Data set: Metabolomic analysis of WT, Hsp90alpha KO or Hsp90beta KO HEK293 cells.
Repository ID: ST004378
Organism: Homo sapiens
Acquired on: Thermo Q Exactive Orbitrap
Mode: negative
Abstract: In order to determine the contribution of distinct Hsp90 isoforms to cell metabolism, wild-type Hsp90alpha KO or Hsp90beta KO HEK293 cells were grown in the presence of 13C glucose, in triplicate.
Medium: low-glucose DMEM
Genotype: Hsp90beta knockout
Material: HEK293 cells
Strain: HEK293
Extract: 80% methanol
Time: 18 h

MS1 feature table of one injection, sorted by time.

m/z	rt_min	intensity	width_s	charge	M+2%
225.063	19.69	1.7e5	11	-	-
247.095	19.69	1.7e5	10	-	-
146.025	19.69	1.5e5	17	-	-
144.067	19.69	1.5e5	13	-	-
73.041	19.69	1.5e5	10	-	-
245.079	19.69	1.4e5	6	-	-
96.020	19.71	4.2e5	13	-	-
194.989	19.71	3.5e5	12	-	-
102.010	19.71	3.4e5	11	-	-
137.072	19.71	3.2e5	12	-	-
188.047	19.71	2.6e5	11	-	-
186.067	19.71	2.3e5	12	-	-
157.123	19.71	2.2e5	19	-	-
148.063	19.71	2.0e5	11	-	-
273.111	19.71	1.7e5	10	-	-
186.052	19.71	1.7e5	10	-	-
159.031	19.73	5.2e5	12	-	-
210.088	19.73	5.0e5	13	-	-
176.083	19.73	4.5e5	12	-	-
115.040	19.73	4.5e5	13	-	-
172.052	19.73	4.4e5	12	-	-
136.015	19.73	3.9e5	12	-	-
178.073	19.73	3.9e5	12	-	-
96.057	19.73	3.6e5	12	-	-
155.036	19.73	3.5e5	12	-	-
185.047	19.73	3.4e5	12	-	-
198.088	19.73	3.3e5	12	-	-
230.068	19.73	3.0e5	12	-	-
237.099	19.73	2.9e5	12	-	-
153.050	19.73	2.8e5	11	-	-
108.028	19.73	2.6e5	11	-	-
194.093	19.73	2.6e5	11	-	-
236.079	19.73	2.5e5	11	-	-
167.065	19.73	2.5e5	11	-	-
165.050	19.73	2.4e5	12	-	-
169.073	19.73	2.4e5	11	-	-
262.094	19.73	2.4e5	11	-	-
217.084	19.73	2.3e5	12	-	-
247.084	19.73	2.2e5	12	-	-
170.065	19.73	2.1e5	11	-	-
155.010	19.73	2.1e5	12	-	-
143.108	19.73	2.0e5	15	-	-
151.026	19.73	1.9e5	10	-	-
215.068	19.73	1.7e5	11	-	-
150.050	19.73	1.7e5	11	-	-
271.095	19.73	1.7e5	11	-	-
155.066	19.73	1.7e5	11	-	-
88.040	19.73	1.6e5	15	-	-
131.025	19.73	1.5e5	7	-	-
140.994	19.73	1.5e5	7	-	-
127.999	19.73	1.2e5	13	-	-
228.089	19.75	5.6e5	12	-	-
185.083	19.75	5.2e5	11	-	-
199.063	19.75	5.2e5	12	-	-
154.015	19.75	4.7e5	12	-	-
147.056	19.75	4.7e5	12	-	-
158.047	19.75	4.5e5	12	-	-
174.078	19.75	4.3e5	12	-	-
129.056	19.75	4.2e5	13	-	-
162.078	19.75	4.2e5	12	-	-
210.079	19.75	4.1e5	10	-	-
231.089	19.75	3.9e5	12	-	-
213.078	19.75	3.8e5	11	-	-
169.052	19.75	3.7e5	12	-	-
234.100	19.75	3.7e5	12	-	-
156.057	19.75	3.6e5	12	-	-
149.083	19.75	3.6e5	12	-	-
122.025	19.75	3.5e5	13	-	-
171.077	19.75	3.4e5	12	-	-
230.105	19.75	3.3e5	12	-	-
158.072	19.75	3.2e5	12	-	-
212.094	19.75	3.2e5	10	-	-
123.068	19.75	3.0e5	12	-	-
258.099	19.75	2.9e5	10	-	-
243.100	19.75	2.9e5	12	-	-
153.078	19.75	2.9e5	11	-	-
215.094	19.75	2.6e5	12	-	-
144.044	19.75	2.6e5	11	-	-
129.067	19.75	2.6e5	16	-	-
213.089	19.75	2.5e5	12	-	-
119.061	19.75	2.5e5	12	-	-
83.023	19.75	2.5e5	13	-	-
229.073	19.75	2.5e5	12	-	-
241.084	19.75	2.3e5	12	-	-
163.026	19.75	2.2e5	11	-	-
240.089	19.75	2.2e5	12	-	-
211.073	19.75	2.1e5	11	-	-
149.072	19.75	2.1e5	12	-	-
139.071	19.75	2.1e5	12	-	-
253.084	19.75	2.0e5	10	-	-
242.105	19.75	1.9e5	12	-	-
188.083	19.75	1.9e5	11	-	-
142.015	19.75	1.8e5	12	-	-
227.068	19.75	1.8e5	10	-	-
257.116	19.75	1.5e5	7	-	-
156.066	19.75	1.5e5	13	-	-
199.170	19.75	1.4e5	19	-	-
130.993	19.75	1.3e5	8	-	-
130.087	19.77	3.4e5	23	-	-
220.887	19.77	2.4e5	12	-	-
143.071	19.77	2.4e5	13	-	-
116.072	19.77	1.9e5	21	-	-
129.092	19.77	1.5e5	13	-	-
